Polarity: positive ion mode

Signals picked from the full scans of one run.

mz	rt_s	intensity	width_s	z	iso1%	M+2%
689.206	368	6.6e1	4	1	39	-
141.957	369	4.6e1	8	-	-	-
110.017	369	2.4e1	20	-	-	-
139.986	370	1.4e1	7	-	-	-
241.887	370	1.1e1	4	-	-	-
169.978	372	1.8e1	8	-	-	-
100.506	372	1.6e1	6	-	-	-
186.956	373	5.2e1	7	-	-	-
154.991	373	2.4e1	9	-	-	-
114.971	373	1.4e1	4	-	-	-
557.162	373	2.1e1	3	-	-	-
478.157	373	1.1e1	3	-	-	-
112.961	374	1.7e1	4	-	-	-
111.984	374	2.9e1	7	-	-	-
115.965	374	2.3e1	13	-	-	-
156.967	374	1.2e1	5	-	-	-
171.994	375	1.7e1	8	-	-	-
156.977	375	1.2e1	5	-	-	-
158.000	375	1.7e1	5	-	-	-
159.966	376	1.5e1	4	-	-	-
145.934	377	1.5e1	3	-	-	-
111.522	377	1.0e1	6	-	-	-
141.959	377	5.1e1	5	-	-	-
114.969	378	1.9e1	3	-	-	-
149.948	378	1.1e1	2	-	-	-
643.357	379	1.1e1	4	-	-	-
171.989	379	1.5e1	6	-	-	-
258.896	379	1.3e1	5	-	-	-
156.966	380	1.5e1	3	-	-	-
154.987	381	1.5e1	4	-	-	-
112.963	381	1.8e1	6	-	-	-
186.959	382	5.2e1	9	-	-	-
141.963	382	4.4e1	3	-	-	-
145.931	382	1.3e1	4	-	-	-
801.214	384	5.7e1	4	-	-	-
796.256	384	6.6e1	4	-	-	-
778.243	384	1.9e1	3	-	-	-
111.518	385	1.1e1	3	-	-	-
186.956	385	5.0e1	5	-	-	-
110.015	386	2.3e1	6	-	-	-
128.952	386	6.9e1	21	-	-	-
159.963	386	1.8e1	6	-	-	-
117.954	387	1.3e1	3	-	-	-
115.967	388	2.4e1	10	-	-	-
114.972	388	1.8e1	3	-	-	-
112.958	388	1.6e1	5	-	-	-
141.958	388	5.4e1	6	-	-	-
100.507	389	1.9e1	12	-	-	-
157.995	390	1.4e1	8	-	-	-
110.015	391	1.8e1	3	-	-	-
114.970	393	1.5e1	15	-	-	-
139.992	393	1.2e1	6	-	-	-
158.007	394	1.5e1	4	-	-	-
112.015	395	4.4e1	23	-	-	-
100.510	396	2.3e1	22	-	-	-
315.229	397	1.7e1	3	-	-	-
550.317	397	1.1e1	2	-	-	-
154.987	398	2.1e1	9	-	-	-
112.956	398	1.9e1	5	-	-	-
801.285	398	1.1e1	3	-	-	-
111.519	399	1.1e1	8	-	-	-
115.967	400	2.3e1	8	-	-	-
112.016	402	2.9e1	10	-	-	-
112.951	403	1.8e1	3	-	-	-
158.000	403	1.7e1	9	-	-	-
258.885	403	1.4e1	4	-	-	-
139.987	404	1.7e1	6	-	-	-
110.018	405	2.6e1	37	-	-	-
111.982	405	2.6e1	16	-	-	-
112.959	405	1.9e1	5	-	-	-
156.968	405	1.2e1	3	-	-	-
143.958	407	1.3e1	4	-	-	-
159.960	407	1.3e1	6	-	-	-
111.519	409	1.2e1	3	-	-	-
154.991	409	1.9e1	3	-	-	-
149.951	411	1.1e1	5	-	-	-
100.506	413	1.8e1	7	-	-	-
112.014	416	3.8e1	19	-	-	-
169.977	416	2.4e1	13	-	-	-
171.992	417	2.2e1	29	-	-	-
143.961	418	2.3e1	5	-	-	-
115.965	418	2.3e1	10	-	-	-
141.960	420	5.4e1	34	-	-	-
154.988	421	1.9e1	4	-	-	-
117.932	421	1.3e1	12	-	-	-
112.956	422	2.5e1	3	-	-	-
115.967	423	2.1e1	9	-	-	-
111.982	423	2.8e1	24	-	-	-
110.020	423	2.4e1	6	-	-	-
139.992	424	1.6e1	3	-	-	-
330.065	424	1.1e1	4	-	-	-
528.161	425	4.5e1	5	-	-	-
171.996	425	2.0e1	10	-	-	-
158.000	425	1.5e1	7	-	-	-
186.958	426	6.2e1	20	-	-	-
117.956	426	1.1e1	6	-	-	-
159.965	428	2.0e1	8	-	-	-
267.072	428	2.0e1	5	-	-	-
145.928	428	1.8e1	14	-	-	-
196.136	428	1.7e1	3	-	-	-
681.425	428	1.4e1	4	-	-	-
549.139	428	1.3e1	4	-	-	-
383.155	429	6.7e1	6	-	-	-
266.062	429	5.9e1	7	-	-	-
385.148	429	3.0e1	7	-	-	-
159.118	429	2.4e1	3	-	-	-
311.230	429	1.6e1	3	-	-	-
711.378	429	5.5e1	4	-	-	-
177.125	429	2.3e1	5	-	-	-
239.181	429	1.0e1	3	-	-	-
352.222	430	7.3e1	5	-	-	-
112.961	430	1.7e1	6	-	-	-
133.100	430	1.2e1	6	-	-	-
257.190	431	2.4e1	3	-	-	-
267.063	431	2.4e1	6	-	-	-
100.510	431	1.7e1	17	-	-	-
186.956	432	5.2e1	16	-	-	-
365.138	432	2.7e1	8	-	-	-
156.969	432	1.5e1	7	-	-	-
158.003	436	1.3e1	5	-	-	-
111.517	436	1.8e1	2	-	-	-
139.986	437	1.9e1	17	-	-	-
182.976	437	1.2e1	2	-	-	-
143.956	440	1.8e1	10	-	-	-
114.969	440	1.7e1	8	-	-	-
128.952	441	6.5e1	16	-	-	-
169.978	441	2.3e1	21	-	-	-
111.984	443	2.9e1	8	-	-	-
184.986	443	1.9e1	4	-	-	-
141.960	444	5.5e1	32	-	-	-
186.959	445	5.8e1	13	-	-	-
182.976	446	1.3e1	4	-	-	-
115.967	446	2.9e1	7	-	-	-
112.959	449	2.6e1	15	-	-	-
143.958	449	1.8e1	8	-	-	-
115.963	449	1.7e1	5	-	-	-
165.128	450	2.8e1	3	-	-	-
165.125	453	2.7e1	5	-	-	-
307.088	454	6.7e1	4	-	-	-
165.125	454	2.7e1	5	-	-	-
135.114	454	2.3e1	5	-	-	-
385.168	454	5.4e1	8	-	-	-
149.130	454	4.8e1	8	-	-	-
387.172	454	4.2e1	3	-	-	-
717.402	454	2.6e1	4	-	-	-
111.984	454	2.5e1	10	-	-	-
145.931	454	2.2e1	11	-	-	-
376.304	454	2.0e1	3	-	-	-
366.151	455	6.3e1	7	-	-	-
354.240	455	5.1e1	5	-	-	-
267.065	455	2.5e1	4	-	-	-
389.164	455	1.8e1	8	-	-	-
159.966	455	1.6e1	6	-	-	-
253.068	455	1.4e1	5	-	-	-
133.104	455	1.2e1	3	-	-	-
171.102	456	1.1e1	4	-	-	-
159.118	456	2.4e1	5	-	-	-
716.397	456	1.8e1	5	-	-	-
171.993	456	1.7e1	3	-	-	-
110.017	457	3.2e1	27	-	-	-
150.135	457	1.3e1	5	-	-	-
367.147	457	2.1e1	4	-	-	-
387.171	459	2.7e1	4	-	-	-
117.933	459	1.0e1	6	-	-	-
133.101	459	1.7e1	7	-	-	-
269.086	460	6.6e1	3	-	-	-
598.316	460	5.4e1	3	-	-	-
197.151	460	5.0e1	2	-	-	-
599.322	460	3.5e1	4	-	-	-
137.132	460	2.2e1	4	-	-	-
135.121	460	2.0e1	3	-	-	-
119.084	460	1.4e1	5	-	-	-
237.150	461	3.0e1	5	-	-	-
279.089	461	6.9e1	6	-	-	-
238.064	461	5.8e1	6	-	-	-
482.231	461	3.9e1	5	-	-	-
115.966	461	2.0e1	7	-	-	-
156.968	461	1.4e1	4	-	-	-
139.990	462	2.5e1	6	-	-	-
162.138	462	2.3e1	5	-	-	-
158.003	462	1.7e1	11	-	-	-
114.975	462	1.3e1	3	-	-	-
105.070	462	1.1e1	8	-	-	-
141.959	462	5.8e1	9	-	-	-
180.144	462	3.3e1	6	-	-	-
119.088	462	1.0e1	5	-	-	-
114.969	463	1.5e1	5	-	-	-
143.956	463	1.5e1	2	-	-	-
271.086	463	3.2e1	5	-	-	-
279.094	464	6.9e1	8	-	-	-
186.957	464	5.6e1	7	-	-	-
143.961	466	1.6e1	4	-	-	-
111.518	466	1.4e1	14	-	-	-
111.981	468	2.5e1	5	-	-	-
141.960	469	6.2e1	9	-	-	-
100.509	469	2.2e1	27	-	-	-
114.975	469	1.5e1	5	-	-	-
143.958	470	2.0e1	3	-	-	-
115.964	471	2.3e1	13	-	-	-
186.957	471	6.9e1	15	-	-	-
